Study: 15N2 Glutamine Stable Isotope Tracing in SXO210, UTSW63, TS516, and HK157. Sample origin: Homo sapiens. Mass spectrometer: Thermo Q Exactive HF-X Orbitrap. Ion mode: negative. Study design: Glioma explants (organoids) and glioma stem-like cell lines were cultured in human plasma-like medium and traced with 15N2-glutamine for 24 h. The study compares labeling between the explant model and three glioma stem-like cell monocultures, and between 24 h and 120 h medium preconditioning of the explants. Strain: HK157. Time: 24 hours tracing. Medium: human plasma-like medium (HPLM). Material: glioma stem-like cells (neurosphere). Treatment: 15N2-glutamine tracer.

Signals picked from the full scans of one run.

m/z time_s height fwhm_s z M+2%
96.970 536 1.4e6 8 - -
291.084 536 8.8e5 8 1 -
168.989 538 1.3e7 48 - -
606.075 538 2.1e6 9 1 4
352.997 538 1.5e6 9 1 53
96.970 539 1.8e6 12 - -
194.013 539 1.2e6 7 1 5
141.017 542 2.2e6 6 - -
348.001 542 1.6e6 12 1 2
172.958 542 1.6e6 8 - -
73.030 545 1.5e6 7 - -
208.935 545 1.1e6 32 - -
147.030 547 1.6e6 6 1 -
117.019 547 1.4e6 8 1 -
189.052 548 9.4e5 8 1 3
160.025 551 1.8e6 5 1 -
73.030 551 1.4e6 7 - -
259.023 552 1.7e7 8 1 2
337.000 552 1.0e6 7 1 4
261.073 553 1.1e6 9 1 -
94.981 554 1.4e6 6 - -
94.981 556 1.7e6 16 - -
73.030 558 1.6e6 21 - -
229.048 560 1.5e7 6 - -
172.958 563 1.8e6 9 - -
212.022 563 1.6e6 9 1 -
136.015 563 1.4e6 26 - -
229.048 565 2.1e7 11 1 -
133.014 566 3.8e6 4 1 -
168.989 569 1.1e7 22 - -
133.014 572 3.0e7 6 1 1
115.004 572 2.4e6 6 1 -
565.049 575 2.0e6 11 1 4
136.015 579 1.2e6 24 - -
172.958 582 2.2e6 18 - -
73.030 582 1.6e6 7 - -
165.019 582 1.4e6 15 - -
119.035 583 3.2e6 9 - -
133.014 585 2.0e6 7 - -
215.033 586 9.7e5 21 - -
172.958 587 2.2e6 5 - -
141.017 588 2.8e6 53 - -
94.981 588 1.8e6 22 - -
73.029 588 1.5e6 5 - -
73.030 589 1.5e6 13 - -
168.989 590 1.1e7 20 - -
185.011 590 9.7e5 198 - -
165.019 593 1.4e6 90 - -
611.146 597 9.5e5 9 1 7
505.989 599 5.1e6 12 1 3
261.073 599 1.0e6 11 1 -
315.042 599 9.5e5 13 1 -
291.084 600 1.1e6 8 1 -
527.971 601 8.9e5 14 - -
229.048 610 2.2e6 22 - -
136.015 610 1.0e6 40 - -
141.017 612 2.8e6 30 - -
73.030 613 1.6e6 27 - -
94.981 613 1.6e6 9 - -
172.958 615 2.2e6 21 - -
88.988 620 1.2e6 4 - -
94.981 621 1.8e6 28 - -
96.960 622 1.4e6 4 - -
168.989 624 1.1e7 28 - -
303.084 624 8.3e6 7 1 1
285.073 624 4.7e6 7 1 -
88.988 624 3.5e6 10 1 -
288.950 624 9.0e5 10 - -
96.960 627 2.6e7 6 - -
401.051 627 5.2e6 6 1 4
194.927 627 1.1e6 3 - -
174.937 628 1.6e6 5 - -
252.915 628 1.5e6 6 - -
216.909 628 1.4e6 6 - -
98.956 628 1.2e6 6 - -
96.960 629 2.9e7 5 - -
98.956 629 1.0e6 6 - -
291.084 629 9.7e5 7 - -
194.906 630 9.3e5 41 - -
119.035 635 3.0e6 66 - -
141.017 637 2.9e6 21 - -
215.033 637 9.1e5 15 1 -
168.989 639 9.7e6 33 - -
229.048 639 2.0e6 33 1 -
172.958 642 2.4e6 33 - -
73.030 644 1.6e6 22 - -
136.015 644 9.6e5 6 - -
194.906 648 1.1e6 12 - -
482.962 650 1.3e6 13 1 4
73.030 654 1.5e6 4 - -
141.017 655 2.9e6 27 - -
73.030 656 1.6e6 16 - -
194.906 657 1.4e6 9 - -
136.015 658 1.1e6 21 - -
191.020 660 6.4e6 11 1 1
194.906 663 1.7e6 6 - -
73.030 663 1.5e6 4 - -
172.958 667 2.1e6 6 - -
116.929 667 1.7e6 13 - -
73.030 668 1.5e6 6 - -
